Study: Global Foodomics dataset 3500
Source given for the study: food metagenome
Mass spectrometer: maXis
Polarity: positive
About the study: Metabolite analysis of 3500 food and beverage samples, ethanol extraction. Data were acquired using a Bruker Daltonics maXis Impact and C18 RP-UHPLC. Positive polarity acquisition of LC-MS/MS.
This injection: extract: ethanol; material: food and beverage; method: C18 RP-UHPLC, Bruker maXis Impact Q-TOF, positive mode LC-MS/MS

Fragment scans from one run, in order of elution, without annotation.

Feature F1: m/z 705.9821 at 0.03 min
M/Z  abundance
84.9587  5
602.0192  20
622.0375  9
644.0099  100
645.0104  19
685.9781  10
705.9794  40

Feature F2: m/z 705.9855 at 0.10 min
M/Z  abundance
582.0149  5
602.0179  19
622.0198  5
622.0609  4
644.0098  100
645.0114  9
705.9902  22

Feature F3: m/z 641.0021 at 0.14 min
M/Z  abundance
602.0228  100

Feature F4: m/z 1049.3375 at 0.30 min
M/Z  abundance
362.0978  10
365.1060  100
366.1092  13

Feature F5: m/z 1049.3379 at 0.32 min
M/Z  abundance
362.0979  12
365.1058  100
366.1095  14

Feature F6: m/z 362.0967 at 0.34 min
M/Z  abundance
85.0287  4
127.0388  13
145.0495  7
185.0419  29
191.0387  4
200.0440  7
203.0528  100
204.0552  4

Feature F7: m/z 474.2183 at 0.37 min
M/Z  abundance
86.0966  57
132.1017  100
133.1062  8
159.0271  19
291.0698  6

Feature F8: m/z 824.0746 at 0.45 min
M/Z  abundance
203.0527  100
204.0553  5
205.0682  14
644.0092  31
645.0117  6

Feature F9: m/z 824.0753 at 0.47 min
M/Z  abundance
203.0529  100
204.0557  9
205.0673  14
644.0090  32
645.0134  5

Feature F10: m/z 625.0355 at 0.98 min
M/Z  abundance
477.9907  4
540.0067  11
622.0284  100
623.0313  17

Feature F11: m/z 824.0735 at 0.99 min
M/Z  abundance
135.0028  5
203.0518  100
204.0599  6
205.0675  16
622.0175  7
644.0109  39
645.0144  6

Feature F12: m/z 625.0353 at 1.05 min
M/Z  abundance
477.9897  5
540.0063  11
622.0288  100
623.0320  18

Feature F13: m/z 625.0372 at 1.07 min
M/Z  abundance
477.9885  4
540.0067  11
622.0284  100
623.0315  17

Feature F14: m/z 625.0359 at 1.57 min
M/Z  abundance
477.9901  5
540.0062  12
558.0168  4
622.0286  100
623.0318  18

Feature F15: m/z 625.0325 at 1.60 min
M/Z  abundance
477.9897  4
540.0060  11
622.0284  100
623.0321  18

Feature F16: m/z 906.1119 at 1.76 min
M/Z  abundance
185.0440  11
285.0956  100
286.0970  21
287.0962  6
622.0216  4
644.0068  5

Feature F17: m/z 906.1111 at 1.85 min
M/Z  abundance
185.0440  12
285.0951  100
286.1023  10
622.0380  4
644.0121  5

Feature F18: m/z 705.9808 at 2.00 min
M/Z  abundance
582.0278  6
602.0163  14
622.0381  6
644.0101  100
645.0101  12
646.0139  5
703.9758  4
705.9833  21

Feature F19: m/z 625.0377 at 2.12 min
M/Z  abundance
477.9896  4
540.0064  12
622.0291  100
623.0324  18

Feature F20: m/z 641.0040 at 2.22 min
M/Z  abundance
602.0245  100
603.0234  27

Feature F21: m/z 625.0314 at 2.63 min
M/Z  abundance
477.9906  4
540.0065  11
622.0288  100
623.0314  17

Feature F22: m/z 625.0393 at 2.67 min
M/Z  abundance
477.9887  4
540.0067  11
622.0292  100
623.0319  18

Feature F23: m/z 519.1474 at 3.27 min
M/Z  abundance
357.0965  42
358.0952  6
519.1496  100

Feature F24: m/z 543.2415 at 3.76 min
M/Z  abundance
139.0410  3
323.0833  3
509.1924  5
541.2249  5
543.2401  100

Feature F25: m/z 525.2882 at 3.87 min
M/Z  abundance
170.9953  2
177.0088  3
189.0115  3
201.0031  3
219.0215  4
237.0289  2
245.1037  2
291.0402  6
309.0485  6
347.1381  6
365.1492  15
366.1525  2
455.2296  6
457.2418  2
463.2176  5
464.2188  5
479.1802  26
480.1801  7
481.1841  3
525.2899  100

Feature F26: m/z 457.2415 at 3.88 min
M/Z  abundance
111.1174  5
129.1283  4
133.0525  4
174.0734  4
183.0780  4
192.0828  11
240.0928  11
249.0962  13
365.1514  5
455.2250  100
457.2404  27

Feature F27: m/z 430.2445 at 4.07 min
M/Z  abundance
84.0814  5
102.0903  4
115.0382  16
123.1166  14
159.0644  35
216.1237  100
217.1254  13
242.1374  8
303.0505  52
430.2434  12

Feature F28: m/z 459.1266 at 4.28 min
M/Z  abundance
85.0293  3
97.0273  5
107.0484  6
147.0441  5
185.0410  8
193.0519  3
201.0103  3
243.0196  3
247.0288  3
289.0363  4
295.0293  8
297.0731  25
299.0959  7
311.0825  5
313.0387  30
314.0413  5
331.0482  35
332.0536  9
349.0620  26
350.0677  3
441.1167  3
457.2454  4
459.1266  100

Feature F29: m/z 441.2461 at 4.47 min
M/Z  abundance
367.1711  10
439.2295  100
441.2432  74

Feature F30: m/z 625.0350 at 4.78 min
M/Z  abundance
540.0057  12
558.0169  4
622.0287  100
623.0319  18
